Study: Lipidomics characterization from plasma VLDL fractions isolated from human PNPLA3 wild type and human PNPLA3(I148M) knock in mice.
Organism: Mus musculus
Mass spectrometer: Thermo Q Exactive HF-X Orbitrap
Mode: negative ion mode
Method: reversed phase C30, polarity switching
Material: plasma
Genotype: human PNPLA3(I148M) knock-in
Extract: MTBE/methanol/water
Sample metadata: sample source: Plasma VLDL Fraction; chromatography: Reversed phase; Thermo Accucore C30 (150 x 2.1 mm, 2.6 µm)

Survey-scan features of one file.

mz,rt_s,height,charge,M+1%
343.995,1522,7.0e4,-,-
503.883,1522,6.6e4,-,-
272.137,1523,1.9e5,-,-
468.897,1523,1.8e5,-,-
373.185,1523,1.5e5,-,-
369.153,1523,1.5e5,-,-
443.202,1523,1.3e5,-,-
441.222,1523,1.3e5,-,-
355.174,1523,1.2e5,-,-
566.903,1523,1.1e5,-,-
261.914,1523,1.1e5,-,-
425.141,1523,1.0e5,-,-
383.169,1523,9.9e4,-,-
349.875,1523,9.3e4,-,-
413.191,1523,9.1e4,-,-
270.121,1523,9.0e4,-,-
276.131,1523,9.0e4,-,-
416.191,1523,8.8e4,-,-
345.103,1523,8.7e4,-,-
369.189,1523,8.7e4,-,-
398.180,1523,8.5e4,-,-
208.073,1523,8.4e4,-,-
453.172,1523,8.2e4,-,-
301.153,1523,8.0e4,-,-
300.131,1523,7.8e4,-,-
469.217,1523,6.2e4,-,-
260.916,1524,1.9e5,-,-
439.156,1524,1.7e5,-,-
427.206,1524,1.3e5,-,-
273.085,1524,1.2e5,-,-
386.180,1524,1.1e5,-,-
484.178,1524,9.5e4,-,-
582.881,1524,9.5e4,-,-
257.919,1524,9.1e4,-,-
336.942,1524,8.0e4,-,-
487.228,1524,7.9e4,-,-
330.900,1524,6.3e4,-,-
398.130,1524,6.0e4,-,-
268.907,1524,5.3e4,-,-
457.217,1525,1.5e5,-,-
248.945,1525,1.5e5,-,-
245.089,1525,1.1e5,-,-
379.151,1525,1.1e5,-,-
493.820,1525,9.1e4,-,-
401.141,1525,8.7e4,-,-
227.900,1525,8.4e4,-,-
361.185,1525,8.1e4,-,-
275.906,1525,6.1e4,-,-
408.935,1525,5.4e4,-,-
272.959,1525,1.8e5,-,-
303.887,1525,1.0e5,-,-
356.925,1525,6.3e4,-,-
301.889,1526,1.5e5,-,-
288.140,1526,1.2e5,-,-
235.085,1526,6.7e4,-,-
232.932,1527,1.7e5,-,-
249.002,1527,1.3e5,-,-
250.981,1528,1.8e5,-,-
306.106,1528,1.6e5,-,-
247.983,1528,1.3e5,-,-
222.878,1528,1.2e5,-,-
307.937,1529,1.3e5,-,-
224.970,1529,1.1e5,-,-
219.878,1529,8.9e4,-,-
209.926,1529,8.1e4,-,-
350.858,1529,5.7e4,-,-
224.966,1530,7.4e4,-,-
660.710,1532,1.7e5,-,-
502.781,1532,8.4e4,-,-
357.117,1532,5.7e4,-,-
400.108,1532,5.1e4,-,-
218.878,1534,5.1e4,-,-
249.964,1535,8.4e4,-,-
235.919,1535,5.3e4,-,-
212.965,1535,4.5e4,-,-
248.954,1536,1.8e5,-,-
301.114,1539,7.7e4,-,-
203.060,1541,1.3e5,-,-
390.871,1543,1.4e5,-,-
285.909,1543,1.2e5,-,-
365.884,1543,1.1e5,-,-
209.926,1543,9.5e4,-,-
237.931,1543,7.9e4,-,-
272.899,1543,6.3e4,-,-
207.976,1543,5.8e4,-,-
249.004,1544,1.4e5,-,-
233.126,1544,1.2e5,-,-
301.164,1544,5.6e4,-,-
248.730,1544,5.6e4,-,-
310.931,1545,1.6e5,-,-
248.941,1545,1.5e5,-,-
440.889,1545,1.2e5,-,-
508.877,1545,7.4e4,-,-
562.874,1545,7.2e4,-,-
322.887,1546,4.9e4,-,-
434.872,1550,7.8e4,-,-
570.848,1551,6.9e4,-,-
502.860,1553,6.4e4,-,-
274.961,1555,6.9e4,-,-
275.880,1555,6.4e4,-,-
226.918,1556,5.3e4,-,-
319.890,1558,1.1e5,-,-
224.969,1559,8.1e4,-,-
249.002,1560,9.2e4,-,-
396.891,1560,4.8e4,-,-
248.945,1562,9.6e4,-,-
363.877,1562,4.9e4,-,-
303.914,1566,1.7e5,-,-
209.927,1566,1.6e5,-,-
259.936,1566,1.3e5,-,-
229.937,1566,1.2e5,-,-
248.940,1566,9.9e4,-,-
248.997,1566,7.9e4,-,-
257.919,1566,6.2e4,-,-
392.820,1566,6.0e4,-,-
249.042,1567,1.8e5,-,-
335.892,1568,4.7e4,-,-
266.910,1571,5.5e4,-,-
224.967,1573,5.5e4,-,-
202.918,1574,1.7e5,-,-
232.932,1581,1.7e5,-,-
257.939,1581,1.6e5,-,-
299.919,1581,1.1e5,-,-
209.927,1581,1.0e5,-,-
229.937,1581,9.1e4,-,-
273.034,1581,7.4e4,-,-
247.983,1581,6.8e4,-,-
258.878,1581,5.8e4,-,-
259.936,1581,5.7e4,-,-
249.002,1585,8.1e4,-,-
245.989,1586,4.6e4,-,-
249.049,1594,1.5e5,-,-
249.042,1596,1.6e5,-,-
215.868,1603,1.7e5,-,-
205.839,1603,1.5e5,-,-
390.872,1603,1.3e5,-,-
217.865,1603,1.3e5,-,-
207.837,1603,8.2e4,-,-
303.914,1603,5.4e4,-,-
446.906,1604,5.0e4,-,-
249.050,1605,1.9e5,-,-
458.862,1609,4.7e4,-,-
249.050,1613,1.4e5,-,-
269.917,1619,4.8e4,-,-
209.927,1620,1.9e5,-,-
348.859,1620,1.7e5,-,-
229.937,1620,1.4e5,-,-
250.981,1620,1.4e5,-,-
365.884,1620,1.4e5,-,-
248.850,1620,1.2e5,-,-
247.105,1620,1.1e5,-,-
246.853,1620,1.0e5,-,-
273.034,1620,8.7e4,-,-
250.848,1620,8.6e4,-,-
239.903,1620,8.6e4,-,-
256.881,1620,6.6e4,-,-
324.869,1620,5.9e4,-,-
388.876,1620,5.7e4,-,-
272.051,1620,5.3e4,-,-
201.099,1620,5.2e4,-,-
326.866,1620,5.1e4,-,-
322.887,1620,4.6e4,-,-
248.945,1622,6.4e4,-,-
248.997,1625,8.4e4,-,-
210.898,1629,5.2e4,-,-
258.916,1629,4.8e4,-,-
249.050,1631,1.6e5,-,-
248.950,1642,7.8e4,-,-
248.730,1648,5.6e4,-,-
224.970,1654,7.5e4,-,-
224.973,1655,4.7e4,-,-
269.917,1655,4.6e4,-,-
446.906,1656,5.2e4,-,-
258.878,1656,4.5e4,-,-
215.868,1658,1.6e5,-,-
225.897,1658,1.1e5,-,-
303.914,1658,6.3e4,-,-
247.983,1658,4.7e4,-,-
232.932,1659,7.5e4,-,-
390.872,1659,6.7e4,-,-
248.730,1660,5.0e4,-,-
209.927,1660,4.5e4,-,-
481.924,1664,4.6e4,-,-
384.936,1665,4.8e4,-,-
224.973,1667,5.7e4,-,-
325.185,1668,7.2e4,-,-
328.904,1669,5.0e4,-,-
248.941,1672,1.3e5,-,-
224.971,1673,8.5e4,-,-
356.914,1675,5.0e4,-,-
247.983,1675,4.7e4,-,-
426.886,1678,5.2e4,-,-
237.931,1678,5.0e4,-,-
248.949,1679,8.6e4,-,-
229.998,1679,5.2e4,-,-
356.888,1680,4.7e4,-,-
235.919,1686,4.7e4,-,-
390.822,1687,6.2e4,-,-
390.872,1688,1.2e5,-,-
225.897,1688,1.0e5,-,-
